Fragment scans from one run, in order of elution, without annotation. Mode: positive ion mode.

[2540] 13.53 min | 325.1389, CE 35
146.1601:100 212.0369:3 213.1572:1 268.1432:68 269.1849:29 278.9994:1 282.1422:2 306.7200:9 307.7719:92

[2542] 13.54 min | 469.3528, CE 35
239.2670:13 240.2402:13 308.0463:100 340.2522:10 404.9435:10 409.0766:10 411.9490:39 422.8167:18 433.3474:27 450.9849:57

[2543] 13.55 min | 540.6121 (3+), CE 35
309.4399:12 359.3071:18 411.1328:28 412.2612:18 497.7045:20 522.7892:16 525.8936:25 700.9637:16 723.2560:31 736.7074:100

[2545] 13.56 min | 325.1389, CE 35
146.0810:100 268.1445:51 269.1234:26 306.7893:10 307.8838:82

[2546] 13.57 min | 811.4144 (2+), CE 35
666.1043:12 680.0884:50 681.0487:8 722.6919:13 736.5925:100 737.4500:15 788.1187:19 793.5356:8 1164.5216:15 1165.6306:10

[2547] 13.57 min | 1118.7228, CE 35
1044.4493:100

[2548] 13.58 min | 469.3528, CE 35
244.9631:25 288.1457:33 307.3399:44 308.1374:100 412.3763:48 423.2256:23 433.3084:28 437.7935:65 450.8842:39 452.1264:62

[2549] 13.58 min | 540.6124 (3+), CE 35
282.9274:26 406.2206:49 411.1188:59 424.9243:32 491.1091:34 497.8902:40 522.4767:67 582.4867:66 736.4467:100 737.0644:60

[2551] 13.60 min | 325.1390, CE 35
146.0928:100 212.1293:2 268.2066:63 269.2355:23 282.1039:1 306.3597:4 307.0209:11 307.8660:85

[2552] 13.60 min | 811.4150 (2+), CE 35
666.1694:13 679.8317:23 680.5283:38 722.7048:9 736.6353:100 737.4728:22 788.2044:20 793.7342:8 1164.4810:16 1165.5461:12

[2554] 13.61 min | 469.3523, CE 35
307.3557:93 308.3617:34 338.0476:22 403.7335:55 412.3696:36 424.3006:23 426.4930:59 433.9075:39 451.0189:100 460.1124:23

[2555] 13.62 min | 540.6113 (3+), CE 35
354.0950:52 425.3174:81 443.4407:57 499.0841:100 519.5914:49 532.6998:76 641.4333:61 671.3066:88 701.1140:64 710.0957:98

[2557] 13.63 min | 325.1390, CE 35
146.1212:100 268.1668:33 269.2134:16 305.9582:3 307.7659:98 316.8032:1

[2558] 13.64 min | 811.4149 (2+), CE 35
666.1865:15 680.1862:47 680.8839:9 722.8531:13 736.6743:100 737.4494:24 788.2617:19 789.0573:8 1164.5115:14 1165.5798:15

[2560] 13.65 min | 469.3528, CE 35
251.1483:30 307.0754:100 308.0390:35 387.4039:32 393.8504:33 411.8430:33 423.4651:99 428.1360:31 446.8427:40 450.8989:97

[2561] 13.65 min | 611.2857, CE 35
195.0894:12 366.3104:13 397.1987:45 398.2153:100 399.2350:18 437.2053:13 448.2427:41 449.2750:97 450.3545:15 578.2527:31

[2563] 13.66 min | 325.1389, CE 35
146.0933:100 212.2121:2 268.2252:58 269.2048:16 306.1330:3 307.2899:28 307.9553:68

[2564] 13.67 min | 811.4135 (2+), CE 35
666.1091:14 680.1441:51 722.6480:14 736.6404:100 737.4603:19 788.1606:18 793.4010:12 1065.4739:8 1164.5485:16 1165.5352:13

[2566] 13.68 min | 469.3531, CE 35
307.1709:19 356.8681:9 365.2890:22 366.9010:16 371.1552:11 410.0198:11 412.0955:13 424.2557:11 440.9668:9 451.0910:100

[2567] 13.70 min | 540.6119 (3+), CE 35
157.2646:17 355.1882:18 411.1936:33 412.3054:21 443.2904:42 512.4664:15 626.5118:17 736.3359:100 745.8978:15 837.1448:14

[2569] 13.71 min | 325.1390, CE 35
146.0898:100 268.1834:20 269.2119:8 306.2821:5 307.1392:12 307.8433:76

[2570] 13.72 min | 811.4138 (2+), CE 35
666.0967:10 680.1719:47 680.8906:11 722.6582:14 736.6428:100 737.4999:28 787.8956:9 788.6121:13 1164.5718:13 1165.5670:12

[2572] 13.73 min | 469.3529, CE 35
307.2008:54 320.7968:44 325.2555:53 393.9237:45 412.3965:49 423.8362:100 451.1881:58 454.1071:46 457.3987:36 459.8827:49

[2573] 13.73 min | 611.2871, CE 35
195.1181:15 366.2509:12 397.3136:45 398.3093:97 399.2737:13 437.1824:12 448.2413:41 449.2106:100 450.2202:16 578.2400:33

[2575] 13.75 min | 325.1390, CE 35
146.1298:100 268.1508:6 269.2339:5 307.8718:83

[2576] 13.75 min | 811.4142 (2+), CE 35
666.1659:19 680.2153:57 681.0589:16 722.8447:14 736.7274:100 737.4791:27 788.5543:23 1164.5315:9 1165.6212:19 1166.6565:8

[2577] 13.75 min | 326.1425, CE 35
146.1716:60 147.1204:81 215.1299:4 268.2000:7 269.2064:49 270.2581:26 282.0725:36 283.7835:3 308.0671:39 309.0002:100

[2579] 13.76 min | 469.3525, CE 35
297.7156:29 307.1260:38 321.1750:48 353.1769:31 377.0874:32 380.7214:61 392.8390:55 394.2092:65 437.8887:91 451.1595:100

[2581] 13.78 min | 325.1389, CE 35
146.0898:100 268.2038:11 269.3230:4 306.8827:13 307.8262:82

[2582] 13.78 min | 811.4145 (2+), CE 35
666.0972:12 679.8723:20 680.4816:34 722.6649:9 736.6296:100 737.5306:14 788.1348:18 1065.4709:6 1164.5468:14 1165.5715:11

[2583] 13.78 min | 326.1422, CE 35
146.0852:69 147.1833:82 233.1567:6 268.2632:14 269.2060:87 270.1501:26 282.1030:33 307.1587:9 308.3559:56 309.0418:100

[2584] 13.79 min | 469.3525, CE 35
260.9885:28 289.1586:30 307.0040:59 323.0796:28 335.1647:100 340.0269:22 380.4267:44 408.1447:32 426.9590:22 451.4020:43

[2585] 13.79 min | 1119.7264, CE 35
741.7477:100 1006.7008:57 1069.1960:58 1100.9531:89

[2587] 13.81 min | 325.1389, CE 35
146.0829:100 268.1307:17 269.1784:8 306.2594:4 307.1905:19 307.9410:74

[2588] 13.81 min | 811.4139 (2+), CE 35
665.8508:9 679.8516:23 680.5051:32 722.6474:13 727.9597:7 736.6415:100 737.4632:23 788.1143:16 1164.5354:16 1165.5184:14

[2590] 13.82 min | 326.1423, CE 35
146.1147:37 147.1832:46 215.0201:7 268.1654:23 269.2126:100 270.2568:26 282.1374:73 307.7719:24 308.8345:89 317.2783:5

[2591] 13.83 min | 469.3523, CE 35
188.9255:30 260.9999:46 307.0153:78 321.0239:41 335.2267:70 394.2711:34 421.9940:30 451.1408:100 454.3309:39 457.6516:30

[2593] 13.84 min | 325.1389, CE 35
212.1635:4 213.1875:2 268.1351:100 269.1540:45 279.1418:1 306.7436:10 307.8860:94

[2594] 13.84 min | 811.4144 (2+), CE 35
666.5150:8 679.7681:23 680.5225:32 722.6968:14 736.5639:100 737.4360:23 788.1214:16 1065.5297:9 1164.5682:13 1165.5836:13

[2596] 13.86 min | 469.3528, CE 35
289.1984:43 307.1361:99 335.2235:88 354.2571:30 379.0387:41 391.1874:41 392.8501:33 423.1470:41 447.1201:36 450.9738:100

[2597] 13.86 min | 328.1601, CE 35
118.1020:4 149.1845:42 166.0357:18 284.1718:9 287.0218:1 309.8133:12 310.7766:100 319.3622:1

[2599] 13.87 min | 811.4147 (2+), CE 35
666.1282:16 680.0447:68 680.9316:16 722.6060:12 736.3095:72 737.0283:100 788.1295:22 1065.4956:9 1164.5388:22 1165.5464:15

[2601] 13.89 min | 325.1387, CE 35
146.1893:16 184.1411:1 212.2251:4 268.1467:100 269.1757:60 282.1103:2 308.1481:9

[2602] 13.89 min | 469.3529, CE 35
260.9874:77 289.3382:34 307.1734:72 321.1112:52 335.0694:100 383.8769:34 412.4687:82 425.4425:37 433.0428:39 451.0326:91

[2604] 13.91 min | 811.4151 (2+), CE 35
666.1750:20 680.1074:66 680.9658:16 722.7196:19 736.3431:66 737.0030:100 788.3221:30 801.7001:10 1164.5471:20 1165.5574:16

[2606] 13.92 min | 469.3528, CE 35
290.2133:31 307.2593:38 320.7585:76 335.1627:100 386.2044:34 391.3157:51 423.2470:56 429.2613:28 438.7787:54 451.2545:91

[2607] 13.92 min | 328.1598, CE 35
103.0980:11 149.0736:48 166.1018:40 251.0748:2 269.0331:2 279.0096:2 281.8867:2 283.9432:18 309.7772:12 310.7191:100

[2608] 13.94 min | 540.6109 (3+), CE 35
302.2348:28 448.3410:24 465.0027:32 474.9818:27 476.1291:38 491.2531:35 499.0094:23 523.1242:32 736.4949:100 809.5507:29

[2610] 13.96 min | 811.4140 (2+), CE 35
666.2605:10 680.2014:45 680.9531:11 722.7109:9 736.4089:27 737.1698:100 788.2727:17 789.0397:9 1164.5493:7 1165.6204:15

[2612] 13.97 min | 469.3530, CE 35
310.2212:13 311.2855:12 363.3377:13 378.8004:11 388.1751:11 414.8719:27 445.5146:14 450.7937:100 451.3941:28 459.0117:25

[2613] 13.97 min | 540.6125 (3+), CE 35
221.1462:18 223.2747:10 291.3748:15 522.2266:14 582.7686:36 611.6490:10 662.4199:23 680.4658:20 736.4363:100 1165.6910:16

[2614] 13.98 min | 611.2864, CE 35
195.1120:14 366.2534:12 397.2892:46 398.2483:100 399.2642:25 437.1943:12 448.2469:44 449.2322:96 450.2104:26 578.2295:34

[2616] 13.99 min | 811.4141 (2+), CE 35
666.4805:10 680.1472:49 681.0015:12 722.7219:17 736.6808:100 737.5208:25 788.5073:26 793.6976:13 1164.5950:12 1165.6316:14

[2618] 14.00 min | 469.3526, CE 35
240.9619:16 326.7719:15 329.0060:24 339.9968:32 355.9253:21 411.1664:63 423.2830:16 450.5036:31 451.3627:100 460.6561:32

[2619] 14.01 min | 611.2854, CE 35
195.1102:13 366.2595:12 397.2473:42 398.2706:100 399.2948:15 437.2069:12 448.2402:37 449.2634:94 450.3374:16 578.1999:31

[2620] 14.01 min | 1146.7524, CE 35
1126.2878:100

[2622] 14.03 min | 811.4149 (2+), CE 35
666.1246:11 679.8046:23 680.4944:30 722.9637:11 736.5893:100 737.4917:20 788.0983:19 793.5836:8 1164.5084:15 1165.6169:11

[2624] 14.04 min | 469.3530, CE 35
283.2711:15 321.7639:17 337.8921:15 379.1461:14 395.1848:12 404.2147:18 411.9771:21 423.2502:16 450.7473:100 459.8983:16

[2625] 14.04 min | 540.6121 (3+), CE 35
205.7564:15 346.1165:15 379.0923:26 441.2231:45 513.9449:14 521.7949:15 526.0502:76 680.5568:40 736.3780:100 1222.6602:23

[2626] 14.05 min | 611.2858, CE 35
195.1519:14 366.2070:12 397.3063:45 398.2900:100 399.2702:16 437.2140:13 448.2330:40 449.2397:95 450.1886:18 578.2906:30

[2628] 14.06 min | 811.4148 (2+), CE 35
666.1285:13 680.1331:43 681.0117:11 722.5677:12 736.6366:100 737.4876:25 788.1685:18 788.9951:8 1164.5649:12 1165.5610:13

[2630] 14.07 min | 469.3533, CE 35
148.1871:16 231.1966:14 263.2640:13 283.2858:12 347.9842:15 404.1967:13 437.4616:18 450.7826:100 451.5154:13 460.1183:22

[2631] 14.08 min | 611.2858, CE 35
195.1337:14 366.2463:11 397.3570:47 398.3182:100 399.2863:17 437.1937:12 448.2458:42 449.2425:99 450.2794:22 578.2974:33

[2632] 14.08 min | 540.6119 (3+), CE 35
324.3602:13 384.2703:15 411.1546:18 467.1909:16 522.4733:46 524.2736:16 525.5439:33 679.8687:26 736.2109:100 807.8925:23

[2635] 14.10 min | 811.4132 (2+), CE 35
666.1733:15 679.7598:24 680.4703:39 723.0710:8 736.6219:100 737.4664:18 788.6182:18 1164.5333:13 1165.5365:12 1166.6371:7

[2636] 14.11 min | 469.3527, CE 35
275.0404:35 298.2567:49 306.1550:65 333.3009:48 405.2682:40 425.0512:39 428.2768:34 450.6564:100 451.2861:74 457.3076:79

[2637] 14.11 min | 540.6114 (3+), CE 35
240.2892:9 406.8278:12 419.0746:13 447.8476:12 491.1994:18 500.6611:14 522.0803:12 525.7407:21 530.4866:20 736.3810:100

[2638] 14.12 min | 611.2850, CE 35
195.0323:12 366.2228:13 397.2817:42 398.2826:93 399.4003:21 437.2697:12 448.2341:39 449.1993:100 450.1971:24 578.3098:34

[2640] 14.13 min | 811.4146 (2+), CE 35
666.1243:10 679.8393:25 680.5270:41 722.6778:12 736.6432:100 737.4553:27 788.5349:22 793.2133:9 1164.5316:14 1165.5754:15

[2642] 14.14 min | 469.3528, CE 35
276.9810:23 288.1623:30 307.1803:41 334.8860:30 415.0494:31 417.1457:50 426.0991:23 451.2895:100 457.6739:32 458.6975:22

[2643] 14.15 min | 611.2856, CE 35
195.0604:15 366.2622:13 397.2256:43 398.2337:100 399.3345:17 437.1935:14 448.2661:43 449.2380:100 450.1739:19 578.2613:31

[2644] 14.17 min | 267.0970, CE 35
120.0785:32 207.1841:22 209.2661:6 223.0115:7 226.1182:15 238.9576:27 246.2453:8 249.0130:100 251.1373:35 251.8853:12

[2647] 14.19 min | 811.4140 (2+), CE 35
666.5477:9 680.1015:41 680.9790:9 722.7004:13 736.5965:100 737.4307:16 788.0917:18 793.4988:11 1164.5834:15 1165.6210:10

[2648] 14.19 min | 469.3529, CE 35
267.0739:30 287.1021:100 322.7974:50 339.1765:41 358.1564:68 401.2808:99 425.3396:35 441.3688:31 451.0980:53 452.4080:46

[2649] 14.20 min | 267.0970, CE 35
153.1362:17 177.1069:43 202.9674:16 204.9919:16 226.1929:19 239.0854:25 239.9976:30 249.1736:100 250.8857:55 251.9319:18

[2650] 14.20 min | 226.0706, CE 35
180.1434:39 191.2527:1 208.2508:16 209.0228:100

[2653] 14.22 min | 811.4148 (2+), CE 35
666.5906:10 679.7719:22 680.5069:41 722.7516:15 736.6460:100 737.4398:19 788.2050:18 789.0105:8 1164.4778:15 1165.5310:13

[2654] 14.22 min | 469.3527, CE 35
287.8781:46 322.0856:40 361.9252:45 408.3014:74 423.2526:49 428.0471:66 433.0018:71 439.0810:98 451.1527:100 452.3863:58

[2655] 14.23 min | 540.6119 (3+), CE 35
311.0881:64 337.2162:46 379.2166:47 409.2548:82 491.2059:100 522.2630:67 529.5184:81 533.2593:58 736.3479:78 807.5800:39

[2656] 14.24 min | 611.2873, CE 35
366.2509:12 397.2445:47 398.2537:98 399.2523:27 437.2202:13 448.2113:38 449.2650:100 450.3596:24 578.3817:28 579.4156:12

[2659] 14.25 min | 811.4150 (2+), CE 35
666.1288:15 679.8132:24 680.5091:56 722.6609:16 736.3538:69 736.9960:100 788.1521:22 793.2027:10 1164.5148:21 1165.5930:15

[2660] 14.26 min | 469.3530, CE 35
236.9841:45 253.3015:56 347.6563:100 394.9902:48 397.2054:37 398.1534:54 404.2341:51 411.1203:33 451.9275:86 456.2923:38

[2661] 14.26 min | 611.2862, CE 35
195.1063:14 397.2366:47 398.2576:92 399.2102:30 437.2335:15 448.2212:42 449.2216:100 450.3348:35 578.2873:27 579.3705:13

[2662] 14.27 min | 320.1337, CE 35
109.1175:9 139.9235:9 141.1610:71 158.1534:43 180.1073:4 267.0800:18 283.9748:13 302.0944:100 303.0402:26 311.2208:4

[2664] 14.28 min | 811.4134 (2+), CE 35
666.1054:14 680.1010:45 680.9761:8 722.6526:12 736.5941:100 737.4141:16 788.1541:14 793.2130:7 1164.5764:12 1165.5359:9

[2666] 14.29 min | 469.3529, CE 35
270.9640:47 291.9766:46 325.0482:52 355.1292:85 371.1372:48 396.2945:78 412.4355:92 423.2121:44 440.9818:45 451.2676:100

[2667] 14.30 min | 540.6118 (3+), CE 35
294.1153:32 311.2992:53 329.0680:70 379.0825:41 476.0387:44 525.5010:100 531.8779:30 662.4249:31 736.4377:47 1032.7716:34

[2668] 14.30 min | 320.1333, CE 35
109.1361:6 139.9805:8 141.0683:27 158.1516:49 267.0924:8 274.1122:5 284.0234:12 302.0441:100 302.9834:22 311.3600:4

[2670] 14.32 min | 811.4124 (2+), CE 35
666.5621:18 680.1160:69 681.0031:15 723.0646:13 736.3346:77 737.0087:100 787.8339:11 788.5187:19 1164.5278:24 1165.5652:16

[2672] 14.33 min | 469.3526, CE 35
251.2215:31 305.7381:53 329.3444:31 404.2618:89 417.0605:34 426.0516:42 451.3222:96 454.0052:43 457.2039:100 459.9808:42

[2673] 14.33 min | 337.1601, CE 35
158.1375:100 209.1611:4 223.8802:3 277.2474:13 291.1706:3 294.9653:8 319.2023:56 320.0731:20 322.2632:8 327.9191:3

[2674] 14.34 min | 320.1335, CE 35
140.0694:8 141.1205:13 158.1875:71 201.0765:2 257.2682:3 267.0713:3 271.2774:3 284.0459:16 302.1216:100 303.1508:15

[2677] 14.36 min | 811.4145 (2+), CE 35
666.1436:13 679.8273:25 680.5385:28 722.6317:12 736.5629:100 737.4508:17 788.1390:18 793.2583:8 1164.4760:15 1165.5693:12

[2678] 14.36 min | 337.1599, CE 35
158.1158:100 166.2068:4 280.6960:2 295.1502:2 309.1986:3 318.3012:6 319.1920:40 319.9111:21 321.9420:3 328.2038:7

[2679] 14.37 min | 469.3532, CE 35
174.9978:39 284.1599:41 333.9466:47 348.1696:65 384.1033:40 408.7918:44 422.6762:42 447.9558:75 451.1964:65 460.3329:100

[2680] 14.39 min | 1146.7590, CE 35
1128.5232:100

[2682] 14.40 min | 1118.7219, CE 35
480.6667:100

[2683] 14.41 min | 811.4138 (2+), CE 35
666.1614:12 680.1392:52 681.0042:15 722.6625:11 736.3058:41 737.0170:100 788.2728:17 1065.4670:7 1164.5358:12 1165.5687:17

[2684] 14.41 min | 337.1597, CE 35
158.1389:100 236.8919:2 253.0583:2 290.9815:5 301.0682:3 318.3748:7 320.2162:11 322.0315:3 327.0546:3 328.3926:8

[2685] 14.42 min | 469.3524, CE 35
243.2696:38 353.9330:34 371.3029:57 379.1071:53 403.8809:100 420.0346:44 425.2262:53 450.7924:40 451.4827:45 458.0683:89

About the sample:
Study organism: Brassica oleracea var. capitata
Acquired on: LTQ-FT (Thermo Fisher Scientific)
This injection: tissue: leaf; cultivar: Satsukiou; organism: Brassica oleracea var. capitata
Project: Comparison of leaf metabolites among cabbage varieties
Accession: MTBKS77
